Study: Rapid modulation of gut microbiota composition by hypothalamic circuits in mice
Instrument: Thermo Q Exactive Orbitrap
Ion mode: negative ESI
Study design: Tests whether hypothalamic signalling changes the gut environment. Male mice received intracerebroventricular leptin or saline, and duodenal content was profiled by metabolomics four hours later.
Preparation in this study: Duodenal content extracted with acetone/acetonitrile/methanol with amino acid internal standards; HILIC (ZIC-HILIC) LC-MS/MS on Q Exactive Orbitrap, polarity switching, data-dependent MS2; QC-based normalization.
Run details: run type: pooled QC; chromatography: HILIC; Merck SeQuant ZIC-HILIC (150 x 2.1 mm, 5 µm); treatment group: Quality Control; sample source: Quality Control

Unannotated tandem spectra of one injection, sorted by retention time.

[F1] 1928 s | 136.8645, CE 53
MZ:
62.9191; 84.0466; 87.0368; 91.9925; 122.0165; 127.0668; 136.8644
Relative intensity:
240; 230; 230; 474; 267; 238; 999

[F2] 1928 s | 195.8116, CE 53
MZ:
51.3935; 61.9885; 65.4544; 75.6370; 79.5239; 105.3721; 114.2055; 116.0706; 147.2304; 160.8432
Relative intensity:
320; 614; 390; 342; 391; 419; 399; 390; 414; 999

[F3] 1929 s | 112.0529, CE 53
MZ:
51.1395; 57.9212; 58.7393; 61.3421; 63.8236; 68.5081; 70.6355; 76.2361; 78.4053; 94.3730; 99.2741; 101.6150; 112.0534
Relative intensity:
280; 277; 303; 273; 276; 327; 336; 346; 277; 339; 360; 377; 999

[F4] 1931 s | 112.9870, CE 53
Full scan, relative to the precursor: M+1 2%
MZ:
68.9959; 112.9871
Relative intensity:
999; 38

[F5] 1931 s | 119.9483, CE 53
MZ:
61.9884
Relative intensity:
999

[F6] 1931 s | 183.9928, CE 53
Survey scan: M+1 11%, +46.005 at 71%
MZ:
68.9959; 69.9993; 80.9363; 112.9871; 113.9904; 120.9964
Relative intensity:
999; 489; 31; 106; 254; 31

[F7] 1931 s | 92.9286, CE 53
MZ:
65.0146; 65.9983; 75.8998; 92.9288
Relative intensity:
999; 403; 317; 925

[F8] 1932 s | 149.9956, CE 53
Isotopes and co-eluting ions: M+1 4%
MZ:
57.8607; 63.9739; 65.0292; 130.8799; 136.5314
Relative intensity:
909; 850; 777; 999; 902

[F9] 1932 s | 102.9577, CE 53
MZ:
59.0138; 61.9884; 67.8898; 76.3319
Relative intensity:
519; 999; 417; 392

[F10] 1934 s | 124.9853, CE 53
MZ:
61.9884; 78.8854; 91.9927; 96.9610
Relative intensity:
999; 36; 51; 84

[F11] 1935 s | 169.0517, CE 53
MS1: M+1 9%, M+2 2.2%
MZ:
50.9111; 53.8942; 57.0346; 63.0924; 83.0141; 85.0301; 91.9919; 142.9842; 169.0515
Relative intensity:
385; 406; 605; 473; 999; 545; 760; 575; 669

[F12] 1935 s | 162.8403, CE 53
MZ:
61.9884; 71.0765; 91.9870; 91.9924; 158.1707; 162.8400
Relative intensity:
999; 28; 44; 76; 31; 73

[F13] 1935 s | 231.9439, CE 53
MZ:
61.9883; 91.9887; 91.9940; 99.9270; 133.8914
Relative intensity:
999; 84; 67; 124; 82

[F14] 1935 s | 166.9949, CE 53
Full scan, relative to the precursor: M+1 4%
MZ:
67.9304; 68.9960; 91.9913; 126.8966
Relative intensity:
190; 999; 315; 205

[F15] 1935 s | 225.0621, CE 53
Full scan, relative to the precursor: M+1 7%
MZ:
91.9909; 133.8601; 136.8442; 206.8770
Relative intensity:
999; 666; 787; 913

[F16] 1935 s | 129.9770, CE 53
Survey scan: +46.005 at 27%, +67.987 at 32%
MZ:
50.7958; 51.7423; 61.9884; 74.7366; 75.5305; 83.1151; 86.7236
Relative intensity:
85; 93; 999; 104; 123; 113; 111

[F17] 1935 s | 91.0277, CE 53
MZ:
54.5552; 56.9410; 62.9591; 74.6916; 88.4006
Relative intensity:
748; 768; 833; 999; 845

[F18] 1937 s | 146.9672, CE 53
MZ:
61.9884
Relative intensity:
999

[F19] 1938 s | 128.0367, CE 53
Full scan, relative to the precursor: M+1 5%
MZ:
50.5898; 52.4746; 69.8560; 70.3225; 76.2228; 128.0370
Relative intensity:
74; 86; 104; 80; 87; 999

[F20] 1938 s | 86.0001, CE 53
MZ:
50.8804; 86.0002
Relative intensity:
52; 999

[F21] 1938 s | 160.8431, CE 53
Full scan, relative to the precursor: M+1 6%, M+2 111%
MZ:
55.9911; 69.9644; 88.0703; 91.9913; 160.8439
Relative intensity:
219; 272; 232; 300; 999

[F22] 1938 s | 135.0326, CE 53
MZ:
65.0146; 66.0100; 91.9930; 92.0263; 99.9267; 99.9343; 135.0327
Relative intensity:
606; 202; 227; 999; 270; 153; 791

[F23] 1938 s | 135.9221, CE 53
MZ:
58.0363; 58.9667; 60.9366; 61.9883
Relative intensity:
50; 59; 55; 999

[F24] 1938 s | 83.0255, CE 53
MZ:
65.0697; 66.2818; 73.6759; 74.5519; 83.0256
Relative intensity:
110; 99; 122; 97; 999

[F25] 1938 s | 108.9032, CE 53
MZ:
56.1476; 60.9371; 64.1887; 70.6562; 74.3090; 74.6210; 75.6878; 77.5563; 79.0449; 87.9986; 89.1614
Relative intensity:
663; 843; 894; 827; 976; 885; 869; 896; 801; 999; 847

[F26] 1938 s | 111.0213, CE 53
MZ:
55.9836; 79.9578; 93.2248; 95.5095; 95.7370; 105.1761
Relative intensity:
494; 999; 504; 526; 712; 678

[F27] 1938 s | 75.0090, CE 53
MZ:
54.6835; 62.9436; 75.0093
Relative intensity:
255; 344; 999

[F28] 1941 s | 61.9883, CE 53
MZ:
61.9884
Relative intensity:
999

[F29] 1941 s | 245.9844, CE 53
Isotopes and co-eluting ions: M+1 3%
MZ:
61.9884
Relative intensity:
999

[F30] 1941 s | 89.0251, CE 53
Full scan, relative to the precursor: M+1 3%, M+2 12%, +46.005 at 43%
MZ:
52.7547; 65.6344; 89.0251
Relative intensity:
76; 67; 999
